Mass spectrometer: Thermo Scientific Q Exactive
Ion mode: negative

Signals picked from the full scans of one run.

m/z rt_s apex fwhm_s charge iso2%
231.124 264 3.0e4 24 - -
393.213 264 2.9e4 14 - -
151.076 264 2.8e4 14 - -
124.052 264 3.3e5 6 - -
135.971 264 1.9e5 40 - -
190.036 264 1.4e5 11 - -
102.020 264 9.1e4 13 - -
164.984 264 6.6e4 29 - -
201.049 264 6.5e4 9 - -
146.025 264 6.1e4 78 - -
95.050 264 5.8e4 11 - -
137.991 264 5.7e4 16 - -
136.017 264 5.7e4 157 - -
183.037 264 5.6e4 14 - -
151.051 264 4.6e4 15 - -
261.134 264 4.4e4 14 - -
230.103 264 4.3e4 12 - -
375.202 264 4.3e4 11 - -
368.156 264 4.2e4 21 - -
387.202 264 4.0e4 11 - -
196.025 264 3.8e4 32 - -
403.234 264 3.6e4 7 - -
139.051 264 3.5e4 59 - -
140.987 264 3.4e4 19 - -
121.014 264 3.2e4 4 - -
438.198 264 3.2e4 12 - -
331.140 264 3.0e4 8 - -
145.971 264 2.9e4 15 - -
110.976 264 2.9e4 10 - -
389.218 264 2.9e4 6 - -
195.051 265 1.9e5 71 - -
121.972 265 1.7e5 23 - -
163.024 265 9.5e4 10 - -
305.161 265 9.3e4 11 - -
241.108 265 8.1e4 11 - -
184.098 265 7.7e4 97 - -
82.041 265 7.6e4 178 - -
363.203 265 7.3e4 11 - -
122.061 265 5.9e4 12 - -
299.150 265 4.8e4 13 - -
321.156 265 4.2e4 14 - -
212.031 265 4.0e4 12 - -
345.192 265 3.8e4 11 - -
421.244 265 3.7e4 15 - -
373.187 265 3.7e4 13 - -
319.140 265 3.6e4 10 - -
207.990 265 3.5e4 49 - -
185.093 265 3.4e4 8 - -
176.984 265 3.4e4 42 - -
245.139 265 3.3e4 17 - -
197.049 265 3.0e4 8 - -
173.009 265 2.9e4 7 - -
195.103 265 2.8e4 14 - -
163.046 265 2.8e4 18 - -
114.056 266 3.0e5 24 - -
113.061 266 2.2e5 14 - -
177.077 266 2.0e5 16 - -
215.051 266 1.2e5 12 - -
217.108 266 1.2e5 12 - -
187.003 266 1.1e5 10 - -
117.069 266 1.1e5 14 - -
165.030 266 8.7e4 12 - -
459.327 266 8.0e4 16 - -
361.187 266 6.5e4 9 - -
335.171 266 6.4e4 13 - -
81.953 266 6.1e4 8 - -
161.885 266 5.9e4 14 - -
275.114 266 5.5e4 30 - -
315.145 266 4.6e4 18 - -
357.192 266 4.5e4 6 - -
195.077 266 3.9e4 25 - -
307.140 266 3.7e4 32 - -
83.050 266 3.7e4 6 - -
137.072 266 3.5e4 9 - -
224.166 266 3.4e4 3 - -
123.045 266 3.3e4 5 - -
303.181 266 3.2e4 8 - -
132.992 266 3.1e4 112 - -
236.096 266 3.1e4 19 - -
259.155 266 2.8e4 7 - -
359.171 266 2.8e4 11 - -
198.075 266 2.9e5 29 - -
143.991 266 2.5e5 15 - -
138.988 266 2.4e5 19 - -
155.071 266 2.4e5 15 - -
125.004 266 1.3e5 12 - -
123.057 266 1.2e5 137 - -
95.025 266 9.5e4 180 - -
273.134 266 8.9e4 43 - -
133.992 266 5.4e4 14 - -
247.119 266 4.7e4 27 - -
139.077 266 4.5e4 11 - -
153.092 266 4.3e4 18 - -
199.009 266 4.1e4 19 - -
120.976 266 3.8e4 25 - -
319.176 266 3.3e4 12 - -
267.090 266 3.3e4 5 - -
191.108 266 3.2e4 21 - -
135.030 266 3.1e4 18 - -
321.192 266 3.0e4 9 - -
153.982 266 3.0e4 15 - -
280.078 266 3.0e4 27 - -
352.213 266 2.8e4 9 - -
97.066 267 2.3e5 14 - -
120.980 267 8.9e4 19 - -
333.156 267 8.0e4 12 - -
150.921 267 7.8e4 9 - -
178.089 267 7.0e4 11 - -
391.197 267 4.2e4 11 - -
109.030 267 3.9e4 12 - -
405.213 267 3.8e4 14 - -
146.054 267 3.7e4 16 - -
200.023 267 3.7e4 34 - -
329.161 267 3.6e4 10 - -
196.011 267 3.3e4 24 - -
205.004 267 3.3e4 4 - -
152.919 267 3.2e4 9 - -
200.093 267 3.1e4 7 - -
327.181 267 3.0e4 6 - -
235.119 267 2.9e4 9 - -
277.129 267 1.4e5 43 - -
281.108 267 5.2e4 13 - -
379.197 267 5.2e4 9 - -
85.004 267 4.5e4 57 - -
118.078 267 4.3e4 10 - -
117.078 267 3.8e4 16 - -
142.998 267 3.7e4 42 - -
271.119 267 3.5e4 23 - -
260.122 267 3.2e4 27 - -
159.887 268 1.8e5 13 - -
117.056 268 1.7e5 96 - -
87.020 268 6.2e4 15 - -
301.166 268 5.4e4 26 - -
120.018 268 5.0e4 12 - -
137.061 268 4.8e4 18 - -
101.981 268 4.7e4 27 - -
121.073 268 3.9e4 14 - -
442.193 268 2.9e4 8 - -
114.936 269 3.0e5 34 - -
123.964 269 2.9e5 6 - -
116.032 269 2.7e5 5 - -
281.098 269 7.8e4 8 - -
152.035 269 5.1e4 122 - -
460.330 269 3.0e4 9 - -
269.964 270 4.5e4 42 - -
137.072 270 3.4e4 27 - -
153.056 270 3.1e4 79 - -
163.076 270 2.8e4 7 - -
141.071 270 2.6e5 4 - -
140.963 271 3.3e5 8 - -
148.906 271 2.4e5 22 - -
151.023 271 4.8e4 18 - -
83.050 271 3.1e4 10 - -
182.920 272 8.0e4 23 - -
158.910 272 3.2e4 5 - -
141.070 273 3.3e5 6 - -
124.051 273 2.2e5 10 - -
121.072 273 3.9e4 49 - -
118.970 273 3.1e4 12 - -
241.217 273 2.8e4 40 - -
288.014 274 7.1e4 49 - -
167.071 274 5.0e4 129 - -
157.871 275 1.2e5 62 - -
246.003 275 5.1e4 49 - -
311.975 275 4.9e4 25 - -
328.006 275 3.1e4 25 - -
123.989 276 6.9e4 46 - -
204.971 276 4.7e4 28 - -
116.112 277 1.5e5 4 - -
74.024 277 3.9e4 20 - -
141.035 277 3.2e4 7 - -
120.988 277 3.1e4 27 - -
353.007 278 4.0e4 16 - -
140.963 279 3.4e5 7 1 -
203.930 279 3.9e4 37 - -
161.885 279 3.1e4 5 - -
140.994 281 3.0e4 4 - -
168.013 282 9.9e4 38 - -
204.970 283 3.4e4 5 - -
167.016 284 4.7e4 36 - -
302.155 284 3.8e4 17 - -
83.001 284 3.8e4 11 - -
238.095 285 4.9e4 17 - -
310.091 286 1.1e5 13 - -
159.939 286 8.5e4 52 - -
136.862 288 1.4e5 69 - -
148.906 289 1.5e5 4 - -
121.032 289 6.8e4 20 - -
146.046 290 5.5e4 25 - -
114.936 291 2.3e5 6 - -
179.919 291 6.8e4 43 - -
103.024 291 5.4e4 5 - -
184.919 292 9.7e4 61 - -
204.970 292 4.5e4 3 - -
274.068 293 6.0e4 31 - -
201.983 293 3.1e4 25 - -
114.936 294 2.4e5 5 - -
204.970 294 5.1e4 7 - -
184.997 297 5.6e4 9 - -
162.960 297 3.5e4 17 - -
83.001 297 3.4e4 5 - -
103.025 297 4.7e4 36 - -
292.079 297 2.8e4 23 - -
141.071 298 2.7e5 4 - -
182.921 298 2.3e5 37 - -
148.906 299 1.4e5 7 - -
114.936 299 2.3e5 4 - -
213.015 301 6.4e4 41 - -
246.056 301 6.5e4 24 - -
261.067 301 6.4e4 30 - -
204.970 302 5.3e4 5 - -
243.082 302 6.2e4 30 - -
349.082 302 3.8e4 31 - -
181.917 303 3.6e4 40 - -
212.068 305 5.1e4 30 - -
207.058 305 4.1e4 31 - -
255.197 305 3.1e4 13 - -
241.156 305 3.1e4 41 - -
171.958 306 3.1e5 62 - -
90.019 306 3.0e5 30 - -
148.906 306 1.8e5 11 - -
250.145 306 2.9e4 63 - -
173.956 307 1.2e5 64 - -
184.995 307 8.8e4 16 - -
247.946 307 5.5e4 30 - -
393.142 307 4.1e4 22 - -
91.031 307 3.4e4 15 - -
92.006 307 2.8e4 25 - -
242.052 307 1.6e5 32 - -
100.031 307 8.3e4 24 - -
213.150 307 6.9e4 13 - -
117.038 307 4.6e4 24 - -
231.082 307 3.9e4 25 - -
244.974 307 3.3e4 28 - -
161.936 307 3.0e4 49 - -
114.936 308 3.4e5 8 - -
160.935 308 2.4e5 59 - -
182.921 308 1.7e5 9 - -
131.045 308 6.3e4 28 - -
372.129 308 5.0e4 11 - -
180.034 308 3.4e4 8 - -
285.002 308 3.0e4 6 - -
365.139 308 2.8e4 5 - -
371.160 308 3.1e5 24 - -
158.939 308 2.7e5 63 - -
247.068 308 2.2e5 31 - -
378.142 308 2.1e5 11 - -
250.076 308 1.1e5 28 - -
303.145 308 5.2e4 25 - -
166.062 308 4.3e4 28 - -
475.133 308 4.2e4 21 - -
152.047 308 4.1e4 35 - -
245.220 308 3.3e4 27 - -
370.156 308 2.8e4 19 - -
287.150 308 2.8e4 25 - -
138.860 309 1.7e5 40 - -
242.176 309 1.7e5 9 1 -
289.129 309 6.6e4 24 - -
181.072 309 5.8e4 32 - -
148.052 309 3.0e4 26 - -
211.073 310 2.9e5 28 - -
89.043 310 1.7e5 28 - -
565.229 310 1.6e5 11 - -
175.061 310 1.1e5 31 - -
195.077 310 8.6e4 6 - -
377.146 310 7.9e4 8 - -
217.030 310 3.5e4 9 - -
392.141 310 3.4e4 14 - -
184.073 310 3.4e5 28 - -
136.052 310 2.8e5 29 - -
179.056 310 2.6e5 29 1 -
373.125 310 2.0e5 9 - -
327.100 310 1.6e5 28 - -
244.094 310 1.5e5 25 - -
221.800 310 9.3e4 25 - -
291.145 310 8.2e4 30 - -
377.130 310 7.4e4 20 - -
381.150 310 7.3e4 12 - -
145.087 310 5.8e4 182 - -
158.910 310 4.4e4 50 - -
197.082 310 3.5e4 27 - -
307.140 310 3.4e4 20 - -
116.112 310 3.1e4 9 - -
108.030 310 3.0e4 11 - -
73.020 310 2.9e4 3 - -
113.025 311 1.4e5 53 - -
220.049 311 1.4e5 9 - -
118.970 311 1.3e5 14 - -
215.033 311 1.0e5 9 - -
289.050 311 9.9e4 29 - -
185.157 311 9.3e4 16 - -
161.046 311 8.8e4 22 - -
75.000 311 8.6e4 24 - -
267.079 311 7.7e4 30 - -
184.996 311 7.3e4 9 - -
212.835 311 6.5e4 25 - -
253.086 311 6.1e4 23 - -
145.014 311 4.9e4 25 - -
331.097 311 4.6e4 17 - -
120.988 311 3.9e4 18 - -
144.992 311 3.5e4 43 - -
153.017 311 3.2e4 46 - -
299.069 311 3.2e4 26 - -
227.129 311 3.1e4 9 - -
124.899 311 2.9e4 23 - -
80.917 311 2.9e4 65 - -
88.012 311 2.8e4 13 - -
77.015 311 4.1e4 33 - -
193.062 311 3.3e4 12 - -
87.027 311 3.3e4 28 - -
91.031 311 3.2e4 9 - -
134.036 311 3.0e4 42 - -
249.069 311 2.8e4 27 - -
154.062 312 1.9e5 28 - -
156.027 312 5.8e4 31 - -
214.833 312 5.3e4 25 - -
222.046 312 4.1e4 11 - -
183.069 312 3.9e4 24 - -
192.958 312 3.7e4 20 - -
248.973 312 3.7e4 62 - -
177.040 312 3.2e4 97 - -
162.839 312 3.0e4 5 - -
128.035 313 3.5e5 25 - -
116.935 313 2.0e5 31 - -
215.092 313 1.9e5 29 - -
239.077 313 1.0e5 28 - -
183.060 313 9.8e4 30 - -
210.076 313 6.8e4 28 - -
134.815 313 5.4e4 12 - -
158.082 313 5.4e4 27 - -
132.819 313 5.1e4 28 - -
96.960 313 4.4e4 21 - -
267.999 313 4.3e4 20 - -
197.808 313 3.9e4 14 - -
203.056 313 3.7e4 28 - -
195.811 313 3.6e4 42 - -
160.061 313 3.4e4 25 - -
185.156 313 8.3e4 24 - -
84.009 313 5.5e4 181 - -
218.103 313 4.8e4 15 - -
170.082 313 3.5e4 68 - -
132.013 313 3.4e4 24 - -
145.030 313 3.3e4 33 - -
564.233 313 3.1e4 18 - -
405.142 313 2.9e4 5 - -
254.015 313 2.8e4 12 - -
143.023 314 1.6e5 34 - -
105.019 314 9.8e4 15 - -
125.061 314 4.6e4 19 - -
154.942 314 3.5e4 14 - -
100.023 314 3.1e4 7 - -
213.113 314 2.9e4 30 - -
124.905 314 1.6e5 23 - -
83.049 314 7.2e4 9 - -
125.945 314 6.3e4 8 - -
133.014 314 5.1e4 25 - -
219.037 314 3.7e4 11 - -
216.099 314 3.1e4 8 - -
409.103 315 4.6e4 29 - -
235.979 315 3.0e4 18 - -
227.093 315 3.0e4 9 - -
223.798 316 8.0e4 25 - -
83.001 316 7.4e4 23 - -
76.012 316 3.2e4 30 - -
116.035 317 9.0e4 28 - -
232.975 317 7.3e4 64 - -
123.947 317 7.2e4 11 - -
72.993 317 6.5e4 38 - -
83.049 317 6.4e4 8 - -
125.945 317 5.7e4 9 - -
167.016 317 2.9e4 15 - -
148.906 318 1.4e5 5 - -
125.018 318 4.6e4 10 - -
153.031 318 3.3e4 22 - -
120.038 318 1.4e5 79 - -
123.858 318 7.7e4 17 - -
125.855 318 6.1e4 17 - -
118.993 318 3.7e4 43 - -
102.020 318 3.6e4 22 - -
85.974 318 3.4e4 130 - -
130.040 318 2.8e4 23 - -
139.903 318 2.8e4 14 - -
305.023 319 1.2e5 44 - -
225.027 319 3.7e4 33 - -
185.082 320 2.1e5 181 - -
204.970 320 8.1e4 10 - -
166.984 320 3.0e4 20 - -
127.997 320 1.1e5 26 - -
98.967 320 5.7e4 24 - -
245.103 321 8.0e4 17 - -
130.059 321 5.6e4 94 - -
231.124 321 3.2e4 32 - -
257.103 321 3.1e4 12 - -
236.971 321 1.4e5 47 - -
159.869 321 9.5e4 62 - -
283.029 321 5.6e4 25 - -
173.118 321 4.2e4 38 - -
172.098 321 3.0e4 20 - -
182.921 322 1.9e5 14 - -
148.906 322 1.6e5 4 - -
